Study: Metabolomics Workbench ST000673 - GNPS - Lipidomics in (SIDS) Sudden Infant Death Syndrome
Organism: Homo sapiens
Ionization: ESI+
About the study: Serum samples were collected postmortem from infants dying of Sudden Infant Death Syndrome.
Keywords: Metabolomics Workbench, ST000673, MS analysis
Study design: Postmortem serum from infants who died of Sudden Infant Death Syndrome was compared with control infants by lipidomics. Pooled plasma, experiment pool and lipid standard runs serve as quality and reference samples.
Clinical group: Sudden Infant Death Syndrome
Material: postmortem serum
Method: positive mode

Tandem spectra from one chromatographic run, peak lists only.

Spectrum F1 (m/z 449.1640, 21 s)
# > 30 %
414.241, 432.248
# 10–30 %
179.034, 181.030, 258.167, 340.034, 341.030, 342.032, 393.071, 414.281, 432.293, 440.777
# ≤ 10 %
133.079, 173.073, 243.152, 244.153, 257.163, 259.072, 285.037, 287.034, 288.030, 289.031, 295.070, 337.009, 344.029, 395.031, 413.275, 431.279

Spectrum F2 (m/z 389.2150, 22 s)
# > 30 %
307.090, 389.212
# 10–30 %
150.977, 166.951, 291.116, 306.911
# ≤ 10 %
112.896, 135.002, 208.934, 209.075, 257.173, 268.996, 276.904, 277.099

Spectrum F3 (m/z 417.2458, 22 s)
# > 30 %
335.121
# 10–30 %
319.146
# ≤ 10 %
229.143, 305.129, 399.235, 417.244

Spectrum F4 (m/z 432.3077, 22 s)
# > 30 %
229.144, 397.220, 414.298, 415.234, 432.304
# 10–30 %
207.988, 227.131, 257.174, 320.152, 339.271, 350.116, 396.051, 414.253
# ≤ 10 %
112.898, 153.090, 166.949, 169.084, 171.102, 185.956, 201.161, 225.156, 239.162, 268.158, 268.831, 314.140, 319.143, 321.257, 334.103

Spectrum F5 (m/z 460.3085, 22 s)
# > 30 %
257.174, 296.064, 425.250, 443.263
# 10–30 %
114.893, 171.099, 255.158
# ≤ 10 %
112.895, 123.081, 133.085, 153.089, 169.085, 185.958, 192.019, 236.986, 239.161, 264.753, 279.976, 280.091, 307.082, 362.053, 378.039, 378.144, 400.018, 400.130, 442.298, 443.297

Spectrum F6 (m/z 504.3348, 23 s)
# > 30 %
136.941, 234.917, 308.847, 323.062, 324.068, 332.895, 406.082, 469.277, 487.314, 504.328
# 10–30 %
112.896, 177.115, 210.884, 241.986, 405.079, 406.824, 487.345
# ≤ 10 %
133.083, 166.946, 208.015, 210.868, 225.965, 242.003, 308.095, 351.098, 406.056, 486.307, 487.275

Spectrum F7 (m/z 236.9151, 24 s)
# > 30 %
136.940, 138.938, 236.915

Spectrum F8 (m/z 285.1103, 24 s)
# > 30 %
120.967, 202.969, 285.109
# ≤ 10 %
104.992, 112.897, 186.996, 199.131, 225.034

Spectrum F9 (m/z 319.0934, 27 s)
# > 30 %
221.033, 319.094
# 10–30 %
136.940, 138.938, 220.942
# ≤ 10 %
94.929, 218.943, 220.900, 234.916, 236.916, 274.911

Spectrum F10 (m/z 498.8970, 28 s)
# > 30 %
136.939, 160.897, 176.878, 218.943, 221.038, 234.915, 303.039, 316.921, 318.921, 319.012, 319.105, 335.102, 401.018, 425.134, 438.873
# 10–30 %
138.932, 138.942, 236.918, 302.946, 318.873, 319.091, 340.874, 400.925, 401.111, 401.207, 438.852, 464.347, 481.356

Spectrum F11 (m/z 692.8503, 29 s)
# > 30 %
425.137, 453.161, 455.163
# 10–30 %
307.132, 316.920, 427.131, 595.339, 657.396, 675.425
# ≤ 10 %
307.097, 414.898, 426.145, 437.188, 454.163, 595.251, 633.172, 633.210, 684.443

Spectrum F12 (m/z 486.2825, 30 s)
# > 30 %
486.284
# 10–30 %
100.113
# ≤ 10 %
83.088, 105.071, 159.138, 267.126, 387.181, 415.323, 433.339, 451.335, 469.339, 477.838

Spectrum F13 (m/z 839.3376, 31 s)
# > 30 %
425.135, 453.165
# 10–30 %
839.334

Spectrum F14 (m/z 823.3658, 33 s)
# > 30 %
437.192
# 10–30 %
409.160, 823.362

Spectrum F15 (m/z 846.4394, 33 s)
# > 30 %
415.210, 432.237
# 10–30 %
119.086, 846.438
# ≤ 10 %
135.081, 281.138

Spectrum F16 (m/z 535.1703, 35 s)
# > 30 %
453.166
# 10–30 %
500.331
# ≤ 10 %
437.194, 535.165

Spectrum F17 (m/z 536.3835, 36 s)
# > 30 %
454.170, 536.386
# 10–30 %
501.326
# ≤ 10 %
438.196, 453.166, 527.874

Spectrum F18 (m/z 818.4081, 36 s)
# > 30 %
415.210, 432.237
# 10–30 %
119.086, 387.179, 404.205, 818.406
# ≤ 10 %
281.137

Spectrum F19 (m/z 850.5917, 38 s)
# > 30 %
415.211, 416.213, 417.217, 418.219, 433.239, 434.241, 435.248
# 10–30 %
119.086, 120.087, 419.222, 432.236, 436.252, 437.192, 438.196, 833.585
# ≤ 10 %
145.120, 159.138, 203.164, 282.139, 283.140

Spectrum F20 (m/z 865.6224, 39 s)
# > 30 %
865.614
# 10–30 %
453.164
# ≤ 10 %
89.062, 159.138, 177.113, 191.123, 205.145, 416.216, 417.213, 432.233, 437.188, 451.157, 451.204, 451.263, 451.305, 848.593

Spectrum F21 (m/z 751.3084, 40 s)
# > 30 %
437.192
# 10–30 %
337.104, 751.304

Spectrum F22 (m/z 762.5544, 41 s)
# > 30 %
762.551
# 10–30 %
727.458
# ≤ 10 %
145.122, 159.137, 189.148, 203.163, 257.173, 347.264, 413.257, 415.211, 432.238, 437.190, 453.163, 471.295, 499.330, 513.339, 557.371, 641.380, 745.469, 745.524

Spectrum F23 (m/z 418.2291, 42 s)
# > 30 %
119.085, 120.089, 401.217
# 10–30 %
121.092, 201.111, 287.185
# ≤ 10 %
115.038, 122.101, 135.079, 136.083, 298.125, 401.258

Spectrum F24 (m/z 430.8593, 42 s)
# > 30 %
133.064, 280.129, 297.134, 395.297, 414.195, 415.219
# 10–30 %
105.074, 119.087, 135.074, 135.081, 177.129, 263.129, 279.122, 297.213, 377.281, 413.208, 413.307
# ≤ 10 %
120.088, 134.076, 151.077, 163.156, 185.136, 199.145, 237.193, 264.127, 281.152

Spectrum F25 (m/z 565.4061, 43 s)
# > 30 %
565.407
# 10–30 %
556.894
# ≤ 10 %
59.051, 89.062, 103.073, 133.085, 145.116, 147.103, 151.122, 161.117, 189.142, 203.162, 205.141, 247.194, 261.209, 292.719, 293.197, 307.733, 437.191, 444.288, 453.161, 453.185, 505.113, 530.344, 530.377, 548.387, 556.921, 557.416

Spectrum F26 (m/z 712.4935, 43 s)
# > 30 %
712.495
# 10–30 %
415.210, 437.196, 438.194, 454.170
# ≤ 10 %
119.084, 129.088, 133.084, 145.123, 147.100, 159.136, 177.110, 191.127, 194.187, 221.138, 297.171, 298.162, 298.184, 298.234, 386.214, 432.241, 439.201, 453.162, 456.316, 704.014

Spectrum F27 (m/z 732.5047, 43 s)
# > 30 %
318.298
# 10–30 %
415.208, 697.448
# ≤ 10 %
437.187, 438.197, 441.286, 453.168, 715.473

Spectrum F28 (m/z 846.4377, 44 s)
# > 30 %
415.209, 432.236
# 10–30 %
119.086, 281.138, 846.437
# ≤ 10 %
135.080

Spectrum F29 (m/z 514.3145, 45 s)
# > 30 %
514.315
# 10–30 %
100.113, 119.085, 415.210
# ≤ 10 %
83.087, 135.080, 159.136, 281.138, 454.160, 497.372, 505.857

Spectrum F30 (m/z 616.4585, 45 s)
# > 30 %
616.459
# 10–30 %
557.160, 599.432
# ≤ 10 %
59.053, 115.112, 145.121, 159.137, 173.152, 189.149, 203.163, 217.177, 261.208, 498.152, 581.381
